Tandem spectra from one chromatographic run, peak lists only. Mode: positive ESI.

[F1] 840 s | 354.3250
# Peak m/z|RA
61.0129|6
75.0274|9
77.0064|16
79.0218|9
89.0438|5
99.0623|21
101.0412|7
107.0539|6
113.0783|24
117.0726|32
127.0938|7
129.0717|7
131.0887|29
145.1026|6
147.0835|11
295.2797|25
313.2919|58
314.2943|15
331.3025|100
332.3042|24
333.3026|12
354.3204|24

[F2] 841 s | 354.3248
# Peak m/z|RA
75.0258|6
77.0066|12
79.0223|6
85.1008|6
95.0160|8
99.0625|21
101.0425|10
113.0788|18
117.0733|18
127.0939|9
129.0717|7
131.0891|28
147.0835|7
149.1004|7
295.2809|24
296.2847|8
313.2915|58
314.2938|15
331.3016|100
332.3052|27
333.3032|7
349.3151|5

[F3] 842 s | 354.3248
# Peak m/z|RA
61.0135|8
75.0262|12
77.0064|14
95.0182|5
99.0625|22
101.0417|10
107.0510|5
113.0779|32
117.0735|22
127.0950|7
129.0719|5
131.0880|24
147.0841|10
295.2823|23
296.2841|8
313.2920|74
314.2939|13
331.3030|100
332.3029|29
333.3065|5
349.3140|7
354.3198|31

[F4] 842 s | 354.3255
# Peak m/z|RA
75.0257|9
77.0058|13
79.0228|6
97.1010|6
99.0630|19
101.0410|10
103.0567|5
111.0634|7
113.0782|25
117.0733|21
129.0738|6
131.0902|23
135.0842|6
145.1051|5
147.0827|10
295.2813|18
313.2918|60
314.2944|15
331.3016|100
332.3055|28
333.3023|10
349.3147|7

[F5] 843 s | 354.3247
# Peak m/z|RA
61.0112|6
75.0263|12
77.0067|20
99.0626|26
101.0404|9
111.0632|11
113.0782|32
117.0731|26
121.0667|8
127.0927|9
129.0720|12
131.0894|30
145.1023|8
147.0845|11
295.2809|25
296.2896|10
313.2920|82
314.2940|22
315.2980|8
331.3023|100
332.3055|25
333.2988|9

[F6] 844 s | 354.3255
# Peak m/z|RA
61.0100|7
75.0278|12
77.0053|14
79.0204|7
99.0612|24
101.0418|10
103.0573|7
113.0780|21
117.0736|21
129.0733|8
131.0883|30
145.1051|6
147.0842|10
295.2808|27
296.2814|8
313.2921|71
314.2963|19
315.2940|6
331.3030|100
332.3038|30
333.3026|9
349.3121|5

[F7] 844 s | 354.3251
# Peak m/z|RA
61.0117|9
77.0052|14
89.0419|7
93.0382|6
99.0632|19
101.0404|15
107.0528|7
111.0604|6
113.0783|27
117.0737|18
127.0929|6
129.0743|8
131.0887|33
135.0846|6
147.0837|11
295.2809|28
296.2850|11
313.2915|69
314.2956|17
331.3025|100
332.3054|28
333.3041|6

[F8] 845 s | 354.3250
# Peak m/z|RA
61.0134|8
75.0276|10
77.0060|18
79.0212|7
99.0628|23
101.0413|10
107.0513|6
111.0634|7
113.0777|20
117.0733|23
121.0676|7
127.0944|12
129.0770|5
131.0886|28
147.0846|11
295.2805|24
296.2844|7
313.2921|57
314.2957|14
331.3031|100
332.3051|21
333.3030|9

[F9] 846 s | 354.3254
# Peak m/z|RA
61.0108|5
75.0248|6
77.0049|10
95.0155|5
99.0626|21
101.0408|12
111.0628|7
113.0780|21
117.0735|26
129.0714|7
131.0888|26
145.1035|6
147.0838|10
149.0995|5
295.2800|21
296.2859|8
313.2928|60
314.2965|17
315.2937|5
331.3035|100
332.3067|26
333.3042|8

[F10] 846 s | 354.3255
# Peak m/z|RA
61.0120|9
75.0264|8
77.0062|16
79.0209|6
99.0619|27
101.0429|11
111.1162|9
113.0785|20
117.0744|29
127.0946|8
129.0749|10
131.0889|22
141.1108|7
145.1052|7
147.0833|14
295.2801|26
296.2843|8
313.2919|67
314.2955|23
331.3029|100
332.3071|31
333.3053|8

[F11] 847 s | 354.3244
# Peak m/z|RA
75.0272|11
77.0061|16
79.0215|8
95.0163|6
99.0624|20
101.0413|11
113.0770|23
115.0569|6
117.0730|23
129.0730|6
131.0887|22
145.1042|7
147.0864|9
295.2819|30
296.2858|6
313.2917|68
314.2943|19
331.3024|100
332.3063|29
333.3049|8
349.3177|5
354.3195|33

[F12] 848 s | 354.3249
# Peak m/z|RA
75.0260|9
77.0056|9
79.0219|7
89.0416|9
97.0461|8
99.0630|21
101.0416|8
113.0775|29
117.0731|20
127.0930|8
129.0737|6
131.0882|27
132.0910|7
147.0844|10
295.2819|34
296.2823|7
313.2914|82
314.2939|14
331.3026|100
332.3069|26
333.3064|10
354.3206|38

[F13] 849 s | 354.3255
# Peak m/z|RA
77.0053|12
79.0220|9
89.0430|5
95.0165|5
99.0625|18
101.0414|10
111.0636|7
113.0781|25
117.0723|26
127.0924|7
129.0759|6
131.0899|25
145.1045|6
147.0836|6
149.0995|7
295.2827|35
296.2811|6
313.2914|64
314.2934|20
331.3021|100
332.3033|30
333.3036|9

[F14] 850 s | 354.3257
# Peak m/z|RA
61.0116|7
75.0264|7
77.0059|18
79.0211|9
89.0430|11
95.0153|9
99.0629|21
101.0424|9
103.0571|6
111.0610|6
113.0779|22
117.0718|23
129.0739|7
131.0885|32
147.0830|9
295.2823|25
296.2839|6
313.2915|57
314.2909|19
331.3019|100
332.3033|22
333.3092|7

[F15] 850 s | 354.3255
# Peak m/z|RA
61.0111|10
75.0266|15
77.0051|13
79.0208|6
89.0419|7
95.0143|6
99.0626|28
101.0413|14
113.0784|27
117.0738|23
127.0939|11
129.0719|11
131.0890|26
145.1049|9
147.0829|12
295.2827|34
296.2841|6
313.2916|79
314.2965|18
331.3026|100
332.3069|33
333.3084|7

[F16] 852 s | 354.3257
# Peak m/z|RA
75.0258|11
77.0058|21
79.0210|10
89.0424|10
93.0363|7
95.0176|6
99.0629|20
101.0428|16
111.0612|6
113.0780|31
117.0732|24
127.0927|8
129.0725|7
131.0893|27
147.0856|9
149.0978|6
295.2824|29
313.2914|58
314.2953|14
331.3028|100
332.3062|22
333.3041|6

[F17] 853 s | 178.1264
# Peak m/z|RA
91.0559|4
96.9718|3
101.0037|6
119.0498|18
127.0158|2
131.9281|3
133.9295|13
135.9280|10
137.9237|5
137.9667|2
140.9589|5
148.9661|2
151.9378|3
151.9719|2
153.9361|3
155.9753|3
158.9704|2
163.0395|3
173.0809|5
176.0717|2
176.1159|2
178.1233|100

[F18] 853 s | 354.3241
# Peak m/z|RA
61.0102|7
75.0266|10
77.0047|14
79.0196|6
95.0155|7
99.0622|24
101.0415|10
103.0580|6
113.0776|25
117.0724|26
127.0939|9
129.0723|6
131.0898|26
135.0854|8
145.1040|7
147.0822|9
295.2807|18
296.2850|6
313.2910|63
314.2944|14
331.3014|100
332.3044|22

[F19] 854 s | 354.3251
# Peak m/z|RA
61.0120|10
75.0260|11
77.0062|20
79.0210|8
89.0425|6
97.1004|6
99.0626|19
101.0419|8
103.0572|5
113.0775|25
117.0729|19
127.0942|8
129.0752|7
131.0885|27
295.2807|17
296.2879|6
313.2924|68
314.2939|17
315.2923|7
331.3025|100
332.3061|29
333.3022|8

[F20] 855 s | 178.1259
# Peak m/z|RA
91.0550|2
96.9736|3
101.0037|4
117.9534|2
119.0480|13
131.9290|2
133.9294|18
135.9256|9
140.9632|5
140.9703|4
141.9610|5
151.9412|4
153.9379|2
153.9603|3
155.9316|2
155.9759|2
159.9700|2
163.0390|4
169.9570|2
173.0789|5
176.0723|5
178.1234|100

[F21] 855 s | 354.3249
# Peak m/z|RA
61.0107|10
75.0264|10
77.0058|17
79.0212|6
93.0368|7
99.0619|26
101.0413|9
113.0775|28
117.0726|22
127.0939|7
129.0743|8
131.0887|24
135.0822|7
145.1038|6
147.0833|10
295.2799|29
313.2919|75
314.2945|20
315.2928|7
331.3031|100
332.3051|27
333.3015|9

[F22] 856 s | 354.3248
# Peak m/z|RA
61.0110|7
75.0267|8
77.0057|12
93.0379|5
95.0160|7
99.0627|17
101.0425|10
113.0780|26
117.0734|20
127.0957|5
129.0745|7
131.0896|21
147.0824|8
295.2812|23
296.2863|5
313.2922|56
314.2940|19
315.2915|6
331.3016|100
332.3049|29
333.2994|5
349.3128|7

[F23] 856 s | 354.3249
# Peak m/z|RA
61.0111|10
75.0277|7
77.0061|10
93.0358|4
99.0631|20
101.0422|6
111.0617|5
113.0781|25
117.0731|22
127.0932|8
129.0737|7
131.0875|25
135.0827|6
145.1075|4
147.0837|9
295.2815|32
296.2846|9
313.2920|60
314.2937|16
331.3023|100
332.3052|32
333.3004|6

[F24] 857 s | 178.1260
# Peak m/z|RA
91.0526|5
101.0028|13
119.0503|16
121.0659|2
131.9288|2
133.9307|14
135.9274|6
137.9235|5
140.9560|3
141.9523|5
150.9443|2
151.9426|6
152.9423|3
153.9362|4
155.9725|4
159.9444|2
159.9700|2
163.0414|4
169.9534|2
173.0786|7
176.0719|4
178.1225|100

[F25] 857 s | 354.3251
# Peak m/z|RA
75.0266|11
77.0057|18
79.0199|10
99.0625|23
101.0422|10
111.0624|6
113.0782|26
117.0724|24
127.0945|7
129.0719|9
131.0884|25
145.1040|8
147.0853|9
149.1015|7
295.2806|25
296.2859|7
313.2909|64
314.2944|18
331.3013|100
332.3035|30
333.3071|8
349.3097|6

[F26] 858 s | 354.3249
# Peak m/z|RA
61.0106|7
75.0264|9
77.0052|13
79.0218|7
89.0419|7
93.0359|6
95.0152|7
99.0618|19
101.0425|9
113.0782|21
117.0723|21
127.0946|6
129.0725|7
131.0885|24
147.0840|6
295.2822|28
296.2842|7
313.2923|58
314.2939|19
331.3025|100
332.3026|26
349.3133|5

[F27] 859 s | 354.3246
# Peak m/z|RA
75.0262|15
77.0057|18
79.0215|8
95.0157|8
99.0619|26
101.0412|13
103.0566|6
107.0529|6
111.0620|7
113.0787|28
117.0732|27
127.0947|7
131.0882|25
147.0826|13
295.2811|32
296.2839|7
313.2916|75
314.2957|21
331.3027|100
332.3046|37
333.3053|9
349.3174|8

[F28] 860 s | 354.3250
# Peak m/z|RA
75.0260|10
77.0053|14
79.0220|7
85.0487|6
89.0424|7
95.0173|12
99.0621|27
101.0421|12
111.0620|6
113.0780|30
117.0734|21
121.0695|7
129.0729|9
131.0887|27
135.0840|8
147.0828|13
295.2819|31
313.2913|70
314.2933|15
331.3024|100
332.3043|30
333.3018|6

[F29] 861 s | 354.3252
# Peak m/z|RA
61.0117|6
75.0263|13
77.0052|15
79.0205|7
89.0409|5
95.0164|6
99.0631|21
101.0415|12
113.0777|23
117.0730|20
127.0937|7
129.0732|6
131.0888|22
145.1033|6
295.2813|25
296.2828|7
313.2932|67
314.2961|12
315.2909|7
331.3022|100
332.3061|23
333.3066|8

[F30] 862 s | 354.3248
# Peak m/z|RA
61.0114|6
75.0267|12
77.0050|13
79.0216|8
95.0166|10
99.0625|23
101.0417|8
113.0782|23
117.0740|22
127.0938|7
129.0718|8
131.0884|26
145.1059|8
147.0832|11
295.2811|29
296.2885|5
313.2919|68
314.2969|17
331.3019|100
332.3051|32
333.3055|7
349.3174|5

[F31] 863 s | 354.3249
# Peak m/z|RA
61.0107|10
75.0272|7
77.0047|10
79.0218|7
99.0625|21
101.0406|10
107.0511|5
111.0632|6
113.0780|26
117.0731|19
127.0936|10
129.0731|8
131.0888|21
145.1051|5
147.0844|18
295.2814|27
296.2836|7
313.2923|60
314.2981|17
331.3022|100
332.3049|28
349.3087|6

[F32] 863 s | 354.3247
# Peak m/z|RA
61.0122|10
75.0261|10
77.0057|12
79.0216|9
89.0418|7
95.0172|8
99.0629|23
101.0416|10
103.0584|8
113.0785|22
117.0725|25
127.0948|8
129.0752|9
131.0885|29
145.1053|7
147.0836|10
295.2827|28
313.2921|59
314.2958|16
331.3027|100
332.3064|30
349.3133|8

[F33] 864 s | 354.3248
# Peak m/z|RA
61.0127|6
75.0261|8
77.0052|12
89.0403|6
95.0152|7
99.0624|22
101.0407|11
103.0573|6
113.0777|20
117.0732|20
121.0686|5
127.0930|6
129.0746|5
131.0891|29
147.0834|10
149.0980|5
295.2812|25
313.2926|60
314.2952|14
331.3020|100
332.3040|23
333.3023|9

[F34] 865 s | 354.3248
# Peak m/z|RA
61.0116|5
75.0253|7
77.0054|15
95.0162|9
99.0621|21
101.0405|7
103.0567|5
113.0779|21
117.0722|19
127.0940|4
129.0760|5
131.0882|27
145.1038|5
147.0827|9
295.2809|23
296.2812|8
313.2910|74
314.2927|12
315.2930|5
331.3018|100
332.3042|27
333.3067|5

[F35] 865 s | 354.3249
# Peak m/z|RA
75.0274|8
77.0052|15
93.0345|5
95.0163|9
99.0621|22
101.0422|12
113.0785|26
117.0732|22
127.0940|7
129.0729|9
131.0886|21
145.1051|6
147.0833|10
295.2805|22
296.2824|8
313.2918|61
314.2950|16
315.2963|5
331.3025|100
332.3063|24
333.3055|8
349.3127|6

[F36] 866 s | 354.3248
# Peak m/z|RA
75.0260|13
77.0061|14
79.0218|8
89.0424|7
97.1009|7
99.0620|26
101.0416|9
113.0784|28
117.0735|24
127.0946|12
129.0730|11
131.0885|29
147.0843|14
149.0988|7
295.2811|30
296.2876|10
313.2919|69
314.2922|18
331.3020|100
332.3056|33
333.3027|6
354.3201|33

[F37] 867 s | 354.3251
# Peak m/z|RA
61.0110|7
75.0265|10
77.0064|12
79.0199|6
95.0174|7
99.0616|21
101.0415|11
113.0780|19
117.0731|26
127.0946|6
129.0736|7
131.0887|23
147.0823|9
149.0995|6
295.2797|26
296.2838|6
313.2918|69
314.2945|18
331.3029|100
332.3040|26
333.3052|8
349.3114|6

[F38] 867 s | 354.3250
# Peak m/z|RA
61.0093|6
75.0264|12
77.0054|11
99.0628|26
101.0405|8
103.0573|6
113.0771|17
117.0721|17
127.0942|7
129.0726|7
131.0890|24
145.1034|8
147.0836|10
149.1039|7
295.2800|20
296.2813|12
313.2913|63
314.2940|15
331.3016|100
332.3050|28
333.3011|8
349.3123|6

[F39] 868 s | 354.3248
# Peak m/z|RA
61.0114|7
75.0255|8
77.0062|13
79.0213|7
89.0417|6
93.0368|5
99.0629|20
101.0415|10
107.0516|6
113.0783|29
117.0727|23
127.0936|8
131.0893|25
147.0842|12
149.0990|6
295.2809|27
296.2834|6
313.2913|66
314.2915|13
331.3018|100
332.3086|27
333.3047|7

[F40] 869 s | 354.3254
# Peak m/z|RA
61.0106|5
75.0252|6
77.0057|12
79.0212|7
95.0162|6
97.1005|7
99.0623|22
101.0420|7
113.0784|20
117.0727|27
127.0931|7
129.0725|9
131.0888|24
145.1031|9
147.0846|8
295.2811|26
296.2851|5
313.2912|66
314.2942|15
331.3014|100
332.3060|24
333.3026|10

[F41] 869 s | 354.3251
# Peak m/z|RA
61.0105|7
75.0270|11
77.0063|8
79.0212|7
89.0414|7
95.0186|7
99.0628|17
101.0415|10
103.0567|6
111.0632|6
113.0783|25
117.0740|26
127.0947|7
129.0736|8
131.0886|26
147.0831|10
295.2817|22
313.2928|58
314.2936|17
331.3032|100
332.3037|19
349.3120|7

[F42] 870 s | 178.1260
# Peak m/z|RA
91.0508|3
96.9727|2
101.0038|6
119.0489|16
120.0528|2
121.0620|2
133.9318|10
135.9255|8
140.9697|2
141.9355|2
149.9386|2
151.9396|5
153.9409|4
154.9638|3
155.9797|2
156.9700|2
159.9468|2
163.0363|2
163.0524|2
173.0775|3
176.0730|3
178.1228|100

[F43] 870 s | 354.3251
# Peak m/z|RA
61.0127|8
75.0262|9
77.0050|13
79.0217|6
95.0162|8
99.0626|26
101.0420|14
113.0784|32
117.0732|28
129.0728|7
131.0894|27
132.0907|6
135.0828|6
145.1054|8
147.0821|13
295.2835|25
296.2822|7
313.2918|54
314.2913|17
315.2911|6
331.3030|100
332.3056|22

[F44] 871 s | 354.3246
# Peak m/z|RA
75.0255|11
77.0059|17
79.0223|5
93.0364|5
95.0150|9
97.1023|6
99.0619|17
111.0625|6
113.0783|26
117.0725|20
127.0955|8
129.0724|6
131.0886|26
145.1046|6
147.0842|9
295.2795|26
296.2856|6
313.2909|69
314.2959|18
331.3031|100
332.3033|27
333.3018|9

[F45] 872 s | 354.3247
# Peak m/z|RA
61.0102|6
75.0259|9
77.0057|15
79.0196|5
89.0440|7
93.0372|5
99.0625|22
101.0416|9
113.0776|27
117.0728|18
127.0962|7
129.0726|6
131.0882|31
145.1043|7
147.0836|10
295.2809|27
296.2832|6
313.2909|68
314.2935|18
331.3016|100
332.3055|25
333.3001|8

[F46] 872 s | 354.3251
# Peak m/z|RA
61.0131|6
75.0264|11
77.0061|15
79.0207|6
89.0419|5
99.0618|20
101.0416|7
113.0782|19
117.0726|22
127.0926|6
129.0737|8
131.0888|24
145.1044|5
147.0835|9
295.2819|30
296.2805|5
313.2908|63
314.2931|18
331.3012|100
332.3054|28
333.3021|6
349.3111|5

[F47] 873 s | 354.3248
# Peak m/z|RA
61.0111|12
75.0260|13
77.0063|10
79.0210|8
95.0155|9
99.0628|32
101.0420|14
103.0566|9
111.0636|8
113.0779|29
117.0720|26
127.0928|11
129.0721|9
131.0890|33
145.1042|9
147.0832|12
295.2813|38
296.2842|10
313.2905|76
314.2949|20
331.3017|100
332.3026|27

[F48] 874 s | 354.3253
# Peak m/z|RA
61.0116|8
75.0259|11
77.0053|11
79.0213|6
93.0378|5
99.0623|23
101.0413|10
113.0777|26
117.0718|19
121.0684|5
127.0934|6
129.0728|7
131.0883|24
135.0839|5
145.1047|7
147.0842|11
295.2818|25
313.2917|70
314.2931|15
331.3018|100
332.3049|26
333.3019|7

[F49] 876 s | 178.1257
# Peak m/z|RA
91.0527|2
96.9726|1
101.0029|5
119.0513|13
120.0519|2
130.9538|2
133.9292|12
135.9268|13
137.9273|3
137.9626|3
141.9367|2
141.9551|3
150.9554|1
151.9376|3
153.9387|6
155.9697|2
163.0361|4
163.0518|2
169.9510|3
173.0789|5
176.0712|4
178.1223|100

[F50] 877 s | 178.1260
# Peak m/z|RA
91.0583|3
96.9739|2
101.0031|6
113.9627|3
119.0503|13
120.0566|3
133.9316|7
135.9282|5
140.9641|4
141.9323|3
141.9594|3
151.9413|5
153.9480|7
153.9542|6
155.9728|6
158.9713|3
163.0352|3
169.9519|4
173.0799|3
174.1001|3
176.0717|3
178.1233|100

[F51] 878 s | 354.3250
# Peak m/z|RA
75.0269|11
77.0064|14
89.0424|9
95.0161|7
97.1001|6
99.0622|27
101.0417|10
113.0778|26
117.0732|23
127.0934|10
129.0726|8
131.0884|30
145.1034|9
147.0853|9
267.2682|12
295.2812|27
313.2920|79
314.2928|18
331.3032|100
332.3045|33
333.3026|7
341.3020|18

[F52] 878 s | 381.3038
# Peak m/z|RA
80.9434|51
83.0875|55
117.9645|81
135.0021|67
184.8910|90
185.8903|62
204.0242|51
250.1350|53
252.9445|72
267.2639|85
301.1367|61
305.2151|58
331.2110|62
338.3465|80
338.9909|67
339.3407|74
340.8768|58
341.3081|67
342.3236|79
360.3353|100
377.3253|99
379.2383|51

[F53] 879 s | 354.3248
# Peak m/z|RA
75.0272|10
77.0054|15
99.0623|24
101.0415|11
103.0591|7
111.0621|6
113.0773|24
117.0734|21
127.0935|10
129.0711|8
131.0888|25
141.1094|7
147.0845|8
267.2670|7
295.2813|28
296.2868|9
313.2927|63
314.2949|17
331.3022|100
332.3052|32
333.3098|6
341.3072|16

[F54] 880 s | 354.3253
# Peak m/z|RA
61.0112|7
75.0274|6
77.0058|16
99.0623|19
101.0422|7
113.0785|20
117.0732|17
127.0931|6
129.0735|5
131.0889|21
135.0857|4
147.0853|7
295.2790|26
296.2887|4
313.2918|63
314.2943|17
331.3020|100
332.3051|29
333.3047|4
341.3030|4
349.3132|5

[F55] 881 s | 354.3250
# Peak m/z|RA
61.0104|7
75.0256|6
77.0053|13
85.1015|5
99.0620|22
101.0420|7
107.0527|5
113.0774|23
117.0725|18
127.0935|6
129.0725|11
131.0873|24
145.1051|7
147.0874|9
149.1001|5
295.2809|27
296.2827|6
313.2914|68
314.2928|12
331.3030|100
332.3073|26
333.3062|5

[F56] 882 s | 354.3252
# Peak m/z|RA
75.0263|11
77.0052|13
89.0412|6
95.0163|8
99.0627|20
101.0408|10
103.0583|7
113.0788|26
117.0729|21
127.0923|10
129.0723|8
131.0882|24
135.0816|5
145.1058|7
147.0840|11
295.2810|27
296.2821|5
313.2919|75
314.2943|16
331.3018|100
332.3049|34
333.3032|7

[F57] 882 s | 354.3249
# Peak m/z|RA
61.0109|9
75.0269|12
77.0054|12
79.0215|7
89.0415|7
95.0159|9
99.0630|23
101.0413|14
103.0563|6
111.0622|7
113.0780|30
117.0730|23
127.0942|8
131.0879|20
145.1039|6
147.0850|11
295.2804|31
313.2901|62
314.2914|19
331.3023|100
332.3034|25
333.3015|7

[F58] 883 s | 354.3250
# Peak m/z|RA
61.0106|7
75.0257|9
77.0062|10
79.0209|6
95.0166|7
99.0623|15
101.0414|9
103.0585|7
111.0630|5
113.0779|24
117.0725|22
127.0917|7
129.0736|8
131.0882|27
147.0828|10
149.0979|5
295.2825|32
313.2911|67
314.2960|18
331.3018|100
332.3050|32
333.3058|7

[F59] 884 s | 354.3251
# Peak m/z|RA
61.0104|5
75.0263|6
77.0060|12
79.0218|5
99.0628|23
101.0417|9
113.0790|23
117.0728|17
127.0947|6
129.0729|6
131.0891|20
145.1048|5
147.0839|9
149.0991|5
295.2813|24
296.2829|6
313.2921|62
314.2921|21
331.3021|100
332.3042|27
333.3010|6
349.3097|6

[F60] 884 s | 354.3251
# Peak m/z|RA
75.0264|11
77.0065|17
79.0216|6
95.0148|6
97.0479|6
99.0618|25
101.0414|11
111.0619|6
113.0773|20
117.0725|27
127.0937|6
131.0890|28
141.1121|6
147.0856|12
295.2800|32
296.2821|6
313.2915|62
314.2931|17
315.2933|6
331.3024|100
332.3036|25
333.3062|8

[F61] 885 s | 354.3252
# Peak m/z|RA
61.0111|8
75.0272|11
77.0056|12
79.0213|9
93.0368|6
95.0164|8
99.0627|17
101.0408|12
111.0626|7
113.0780|21
117.0720|15
129.0727|7
131.0886|24
135.0843|6
147.0845|9
149.0988|6
295.2814|28
296.2839|9
313.2911|54
314.2946|16
331.3017|100
332.3043|25

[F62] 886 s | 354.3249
# Peak m/z|RA
61.0120|7
75.0266|10
77.0061|15
95.0168|8
99.0626|27
101.0409|13
113.0778|27
117.0726|24
127.0945|9
129.0743|7
131.0887|26
135.0835|6
145.1038|6
147.0855|12
149.0999|5
295.2818|36
296.2853|7
313.2929|65
314.2955|16
331.3026|100
332.3049|26
333.3010|8

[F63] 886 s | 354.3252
# Peak m/z|RA
61.0107|5
75.0261|10
77.0053|12
95.0152|5
97.0465|6
99.0622|16
101.0418|12
113.0786|26
117.0733|26
127.0948|10
129.0726|7
131.0886|25
141.1091|5
147.0844|9
295.2805|23
296.2842|6
313.2913|58
314.2935|17
315.2974|5
331.3016|100
332.3022|30
333.3004|6

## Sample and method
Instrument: Maxis II HD Bruker q-TOF
This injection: run type: blank; method: filtering window 10 Da
Study: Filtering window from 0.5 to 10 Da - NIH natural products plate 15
